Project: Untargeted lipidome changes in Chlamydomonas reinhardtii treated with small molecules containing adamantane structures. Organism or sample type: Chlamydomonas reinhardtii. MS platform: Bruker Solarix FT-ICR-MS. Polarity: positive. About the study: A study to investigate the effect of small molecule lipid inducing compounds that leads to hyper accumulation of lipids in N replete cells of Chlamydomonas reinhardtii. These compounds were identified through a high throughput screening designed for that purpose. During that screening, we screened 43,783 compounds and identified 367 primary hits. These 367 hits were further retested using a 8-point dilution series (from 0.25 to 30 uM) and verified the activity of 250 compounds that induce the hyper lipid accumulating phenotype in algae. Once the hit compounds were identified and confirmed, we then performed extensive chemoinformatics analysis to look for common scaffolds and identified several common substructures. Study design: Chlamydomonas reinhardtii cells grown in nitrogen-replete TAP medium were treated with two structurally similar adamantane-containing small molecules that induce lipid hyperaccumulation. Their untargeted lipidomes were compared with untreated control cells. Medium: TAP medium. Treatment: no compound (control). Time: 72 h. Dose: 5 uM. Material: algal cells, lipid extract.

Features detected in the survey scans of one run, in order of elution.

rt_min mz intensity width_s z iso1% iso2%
27.04 756.447 2.1e6 27 - - -
27.06 872.470 4.3e6 95 - - -
27.06 895.647 2.8e6 26 - - -
27.06 435.746 2.2e6 124 - - -
27.07 734.367 3.4e6 5 - - -
27.07 894.577 2.8e6 21 - - -
27.07 1674.976 2.4e6 17 - - -
27.07 696.674 2.0e6 10 1 51 -
27.09 1454.437 4.1e6 43 - - -
27.11 1928.381 4.4e6 23 - - -
27.12 1675.980 2.4e6 16 - - -
27.13 1640.977 2.3e6 31 - - -
27.13 782.552 2.2e6 6 - - -
27.14 871.467 6.8e6 94 - - -
27.14 732.511 1.9e6 30 - - -
27.15 872.522 4.8e6 10 - - -
27.15 766.589 2.6e6 4 - - -
27.15 737.531 2.5e6 11 - - -
27.17 1940.907 4.7e6 23 - - -
27.17 893.517 2.3e6 52 - - -
27.19 1455.441 3.4e6 42 - - -
27.20 761.483 6.4e6 42 1 27 -
27.20 818.630 2.5e6 20 - - -
27.21 792.586 5.4e6 12 - - -
27.21 756.558 2.4e6 14 - - -
27.21 646.907 2.4e6 6 - - -
27.22 1924.239 2.9e6 23 - - -
27.22 844.527 2.7e6 27 1 62 -
27.22 422.347 2.6e6 26 - - -
27.22 893.489 2.3e6 11 - - -
27.22 786.585 1.7e6 5 - - -
27.23 871.403 3.9e6 146 1 62 -
27.23 819.677 2.5e6 4 - - -
27.23 819.706 2.0e6 16 - - -
27.24 818.578 2.8e6 18 - - -
27.25 886.734 1.7e6 12 - - -
27.26 783.706 5.9e6 4 - - -
27.26 792.630 5.6e6 15 1 48 -
27.26 710.558 3.1e6 5 - - -
27.26 1658.980 3.0e6 20 - - -
27.26 912.685 2.2e6 20 - - -
27.27 722.559 1.8e6 29 1 40 -
27.30 896.746 5.0e6 23 - - -
27.30 1164.722 1.8e6 10 - - -
27.31 422.332 7.7e6 20 2 59 -
27.31 1049.765 1.9e6 21 - - -
27.31 1697.368 1.9e6 15 1 94 -
27.32 435.353 5.2e6 19 - - -
27.32 435.365 4.2e6 16 2 54 -
27.32 422.358 3.1e6 18 2 60 -
27.32 896.590 2.8e6 26 1 62 -
27.33 897.750 3.2e6 24 - - -
27.33 818.708 3.2e6 6 - - -
27.33 1659.985 2.8e6 18 1 74 41
27.33 290.235 1.7e6 19 3 49 -
27.34 896.656 4.4e6 29 1 62 -
27.34 1699.383 2.1e6 14 1 84 -
27.34 391.859 1.7e6 3 - - -
27.34 911.666 1.7e6 21 - - -
27.35 870.530 4.5e6 27 - - -
27.35 435.855 2.9e6 20 - - -
27.35 1635.367 2.6e6 12 1 126 -
27.35 912.773 2.5e6 21 - - -
27.35 911.755 1.8e6 21 - - -
27.35 938.788 1.8e6 21 - - -
27.36 1609.355 3.0e6 11 1 113 -
27.36 1641.979 2.2e6 32 - - -
27.36 850.765 1.9e6 6 - - -
27.36 260.904 1.7e6 4 - - -
27.36 391.844 1.7e6 6 - - -
27.37 1048.871 5.0e6 23 - - -
27.37 1649.909 3.4e6 13 1 116 98
27.37 1048.659 2.1e6 21 1 85 -
27.39 1940.971 4.6e6 4 - - -
27.39 1048.809 4.1e6 20 1 75 33
27.39 788.640 2.8e6 3 - - -
27.39 793.589 1.9e6 5 - - -
27.40 1928.441 4.1e6 4 - - -
27.40 1022.789 3.8e6 21 - - -
27.41 1049.874 4.0e6 22 1 47 -
27.41 762.555 2.2e6 20 - - -
27.41 913.684 1.6e6 40 - - -
27.42 1022.860 4.6e6 21 1 80 34
27.42 1924.303 2.8e6 4 - - -
27.42 1022.741 2.1e6 19 - - -
27.42 734.385 1.7e6 15 - - -
27.43 787.640 4.2e6 5 - - -
27.43 1023.791 2.8e6 17 - - -
27.43 1456.449 2.6e6 80 - - -
27.43 1048.760 2.1e6 21 - - -
27.44 1022.656 2.1e6 19 1 79 -
27.45 893.486 2.2e6 5 - - -
27.45 737.544 1.8e6 7 - - -
27.46 1945.156 2.9e6 8 - - -
27.47 783.494 7.3e6 11 - - -
27.47 1928.413 4.2e6 8 - - -
27.47 391.808 2.2e6 12 - - -
27.47 1642.468 2.1e6 16 1 86 -
27.47 724.681 1.9e6 14 1 56 -
27.48 1652.927 2.7e6 17 - - -
